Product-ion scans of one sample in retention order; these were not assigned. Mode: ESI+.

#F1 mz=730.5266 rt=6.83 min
280.262:999 433.180:890 263.230:337 119.088:293 245.225:191 320.260:175

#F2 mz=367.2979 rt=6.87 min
303.231:999 349.292:738 159.116:249 173.132:216 239.174:203 349.234:123 147.119:120 201.161:93 74.100:85 72.083:56 161.125:42

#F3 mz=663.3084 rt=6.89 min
155.071:999 366.305:864 327.143:674 366.246:601 69.035:552 395.182:546 321.116:492 366.223:451 366.209:376 349.236:367 663.308:303 645.322:299 617.523:293 318.235:280

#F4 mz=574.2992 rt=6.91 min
321.112:999 353.135:919 167.072:462 455.206:361 191.068:243 423.183:233 199.075:230 391.158:175 289.086:171 261.098:132 296.253:108 233.092:96 574.299:91 260.086:81

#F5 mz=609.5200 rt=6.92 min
296.259:999 279.230:471 297.255:220 355.077:202 280.233:115 95.087:91 297.278:89 397.338:68 297.262:59 278.250:43

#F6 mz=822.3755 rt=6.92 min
327.142:999 155.074:741 433.256:530 431.193:529 301.134:442 69.036:423 387.170:334 296.264:146

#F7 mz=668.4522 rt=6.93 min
296.260:999 279.231:364 309.235:83 261.226:77 149.139:46

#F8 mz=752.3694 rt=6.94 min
369.131:999 207.066:475 455.233:458 471.179:269 457.275:141 717.468:133 293.123:113 337.113:106 337.126:91 296.257:85 456.251:71 133.103:57 337.094:45 681.416:43

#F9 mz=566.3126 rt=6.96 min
531.256:999 237.148:889 163.075:830 189.092:596 177.091:577 80.048:452 145.065:435 133.063:375 121.104:358 147.077:263 280.226:242 280.260:242 105.069:222 149.019:176

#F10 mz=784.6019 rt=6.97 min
280.261:999 279.234:99 245.227:85 767.459:82 298.267:68 296.277:68 471.355:64 297.262:51 95.089:48 147.113:48 121.103:44 469.320:43 469.338:43 193.085:41

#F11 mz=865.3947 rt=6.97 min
155.071:999 241.108:689 585.243:613 499.197:566 280.263:354 215.090:310 328.168:306 327.147:306 274.190:280 263.104:274 336.190:232 179.073:226 69.036:211 69.039:140

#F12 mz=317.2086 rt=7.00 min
105.073:999 133.100:749 211.100:472 83.085:444 123.119:180 109.099:170

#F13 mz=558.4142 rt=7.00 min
149.026:999 91.056:169 280.262:148 235.200:136 227.130:134 205.082:127 107.084:92 89.059:63 95.084:43

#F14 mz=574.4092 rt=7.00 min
149.022:999 296.258:930 279.159:862 279.229:534 205.088:317 318.242:132 57.072:111 223.095:92 261.215:60 187.145:51 83.088:45 95.085:42 123.119:41

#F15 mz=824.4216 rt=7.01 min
285.111:999 687.317:696 253.088:684 483.183:682 585.234:670 280.259:390 705.304:282 501.192:267 359.140:251 323.125:250 585.269:241 137.059:232 788.571:223 553.226:187

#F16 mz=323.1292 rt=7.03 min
291.095:999 263.106:912 260.083:817 276.077:738 259.073:587 203.085:575 161.057:386 202.074:374 259.092:326 247.071:318 291.115:275 105.071:249 219.083:240 67.058:199

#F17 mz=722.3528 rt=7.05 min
339.124:999 307.093:772 441.187:431 163.074:332 215.070:254 687.397:166 603.272:155 427.283:130 131.052:126 318.240:85 162.069:80 131.042:54

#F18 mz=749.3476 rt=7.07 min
155.070:999 69.036:474 241.110:360 259.122:299 327.142:252 345.158:239 413.182:199 499.214:185 517.243:176 585.241:175 449.211:142 173.084:95 431.198:86 740.847:84

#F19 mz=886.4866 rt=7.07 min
886.497:999 694.388:124 787.462:122 394.215:117 759.437:110 595.322:93 858.495:91 612.352:86 640.371:79 787.402:78 496.264:77 493.293:77 573.253:75 640.343:70

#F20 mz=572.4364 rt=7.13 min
555.410:999 89.061:609 318.235:433 163.070:388 141.159:385 45.036:299 133.087:232 334.191:222 135.097:94 71.087:85 185.191:83 85.107:75 177.110:54

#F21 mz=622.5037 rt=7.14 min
318.237:999 280.266:380 296.257:271 318.253:179 279.237:116 293.202:93 325.237:89 605.415:85 296.279:51 279.223:50 261.220:48 133.088:46 189.162:41

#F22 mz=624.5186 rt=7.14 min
296.263:999 280.268:897 279.236:513 467.319:475 607.373:217 263.235:196 439.323:184 261.226:178 163.149:168 329.264:160 327.255:159 297.255:152 485.334:145 251.179:104

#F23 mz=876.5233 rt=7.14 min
581.269:999 318.240:669 876.524:115 581.316:114 193.087:108 625.388:55 161.056:49 317.133:45

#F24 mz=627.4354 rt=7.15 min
280.262:999 330.168:637 296.257:475 245.227:117 297.260:116 574.316:108 281.259:100 163.081:96 221.185:89 387.302:88 133.066:78 107.052:77 297.267:77 153.130:74

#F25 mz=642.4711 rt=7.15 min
318.242:999 280.269:110 347.221:98

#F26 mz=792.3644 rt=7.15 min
320.256:999 497.184:766 155.070:559 296.254:443 269.219:106 345.161:80 69.035:54

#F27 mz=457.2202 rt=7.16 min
193.083:999 161.059:540 163.076:457 105.071:410 439.307:336 133.069:293 103.053:149 147.077:130 135.119:124 187.153:110 161.129:102 131.048:92 131.057:92 295.056:92

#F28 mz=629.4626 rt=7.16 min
334.216:999 318.235:507 335.211:99 332.251:99 280.261:68 296.273:47

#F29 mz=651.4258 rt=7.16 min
451.322:999 423.319:831 405.317:677 469.319:656 318.224:420 573.319:363 297.256:319 175.147:312 407.338:204 356.345:191 338.343:186 318.239:180 610.280:166 131.086:154

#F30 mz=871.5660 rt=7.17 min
296.260:999 291.097:162 279.233:153 457.226:119 193.087:115 323.129:100 425.205:65

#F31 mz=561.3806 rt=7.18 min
409.303:999 501.340:895 455.322:703 561.378:669 501.307:632 419.278:385 411.328:382 107.088:365 318.244:336 95.088:321 266.143:307 409.327:285 501.350:211 187.147:193

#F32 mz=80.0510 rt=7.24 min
80.050:999 53.040:273 78.034:109 51.025:88 50.017:45

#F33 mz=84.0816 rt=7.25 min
42.037:999 41.043:185 43.057:115 57.936:52

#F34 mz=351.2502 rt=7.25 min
351.246:999 136.922:163 69.035:154 105.071:47 88.077:44

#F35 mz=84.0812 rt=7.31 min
42.037:999 41.042:202 43.056:92 57.937:70

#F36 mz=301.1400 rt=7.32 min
83.089:999 301.142:761 67.054:479 81.069:263

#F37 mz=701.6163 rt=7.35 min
665.599:999 384.330:808 401.355:659 683.578:518 701.624:306 384.312:162 642.422:126 683.640:86 665.638:85 117.071:54 196.130:46 195.120:46

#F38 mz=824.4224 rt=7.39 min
585.253:999 705.315:878 307.098:869 441.195:737 687.328:650 339.129:571 483.181:499 585.226:200 585.270:200 501.176:185 483.159:182 161.066:157 321.121:148 806.496:117

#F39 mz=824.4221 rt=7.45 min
687.318:999 585.248:558 483.170:552 321.117:486 451.152:403 553.208:331 161.065:253 322.099:252 199.077:227 483.191:221 824.429:173 131.052:172 585.278:146 499.310:135

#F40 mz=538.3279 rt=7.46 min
538.321:999 479.245:686 479.263:425 206.054:140 146.981:140 355.266:53 223.067:52 283.046:35

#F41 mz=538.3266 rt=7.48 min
538.329:999 479.249:809 146.982:234 206.056:142 503.327:93 283.051:69 348.252:64 360.246:52 355.264:51 378.271:40 281.053:34 147.062:33

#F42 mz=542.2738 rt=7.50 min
391.151:999 423.177:672 525.379:562 147.078:159 258.246:105 177.109:87 101.057:66

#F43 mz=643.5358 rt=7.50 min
346.271:999 318.245:383 320.260:105 348.279:95 347.277:79 320.235:60 261.092:41

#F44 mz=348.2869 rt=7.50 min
348.286:999 107.048:298 181.083:262 133.063:247 163.072:172 105.068:131 121.061:96 145.060:81 135.114:31 91.052:26 207.092:19

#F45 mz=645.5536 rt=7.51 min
320.256:999 348.287:898 347.287:111 349.295:104 347.270:74 600.406:58 600.440:58 302.246:55 301.231:55 374.245:46

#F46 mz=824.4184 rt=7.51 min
321.117:999 705.321:837 359.132:639 585.255:558 483.179:472 423.171:395 289.091:287 824.415:265 603.255:264 348.286:258 483.196:253 423.197:221 291.110:210 321.104:206

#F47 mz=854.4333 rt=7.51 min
351.125:999 453.191:625 319.096:232 717.310:189 735.338:163 323.128:123 615.259:82 557.268:69 583.236:60 421.180:60 322.134:52 423.181:51 854.443:49 837.522:48

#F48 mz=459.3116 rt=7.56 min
441.295:999 459.308:691 167.067:592 113.023:215 423.298:184 355.228:56

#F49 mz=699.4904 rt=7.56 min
699.487:999 654.429:583 676.422:527 196.132:216 214.142:160 210.147:112 314.197:63 414.246:51 228.156:46 541.340:45 626.432:43 336.178:40 549.311:37 541.371:35

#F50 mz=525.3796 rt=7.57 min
525.384:999 287.199:110 348.290:91 95.091:16

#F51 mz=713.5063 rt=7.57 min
713.509:999 654.433:440 196.132:186 210.149:121 214.146:104 228.162:80 541.357:66 314.197:40 186.152:33 328.212:32 527.323:31 100.114:23 441.290:19

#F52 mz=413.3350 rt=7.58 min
240.234:999 230.242:354 396.310:155 93.073:75 116.106:56 413.331:53

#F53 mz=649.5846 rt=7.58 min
324.289:999 307.258:529 109.101:112 308.302:83 325.307:64 95.083:46

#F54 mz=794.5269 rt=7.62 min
794.519:999 497.181:106 320.261:95 479.266:78 291.234:61 387.220:47 469.257:26 205.105:17

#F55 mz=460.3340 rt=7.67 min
381.291:999 460.331:954 339.242:559 297.194:511 213.100:171 255.151:164 136.114:73 442.340:70 236.151:51 94.065:50 237.218:45

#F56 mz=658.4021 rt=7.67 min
387.274:999 369.262:578 145.050:180 479.328:164 362.248:133 207.209:119 346.276:89 243.236:78 137.133:67 549.322:65 369.292:64 362.269:48 109.030:45 97.030:44

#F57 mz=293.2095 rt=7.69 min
293.206:999 77.039:142 135.117:141 67.057:99 81.070:36

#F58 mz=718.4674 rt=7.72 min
701.616:999 665.612:701 346.272:636 665.584:593 683.609:494 401.355:476 395.186:390 384.315:370 639.459:142 393.294:139 395.169:97 422.237:86 346.242:78 683.532:73

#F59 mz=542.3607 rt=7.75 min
542.356:999 184.072:555 483.241:253 525.376:191 89.063:170 86.096:113 104.104:98 125.000:65 525.356:59 166.061:50 483.262:42 104.111:33 71.076:32 133.085:30

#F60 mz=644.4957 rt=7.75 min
348.291:999 644.505:797 459.261:392 89.062:383 133.086:377 459.283:252 177.110:244 346.296:195 221.145:195 325.239:189 181.084:176 120.085:172 346.274:146 591.387:127

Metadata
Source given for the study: unidentified soil organisms
Acquired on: TripleTOF 5600
Method: positive mode, TripleTOF 5600
Material: soil
Title: Nitrogen deposition soil samples
Repository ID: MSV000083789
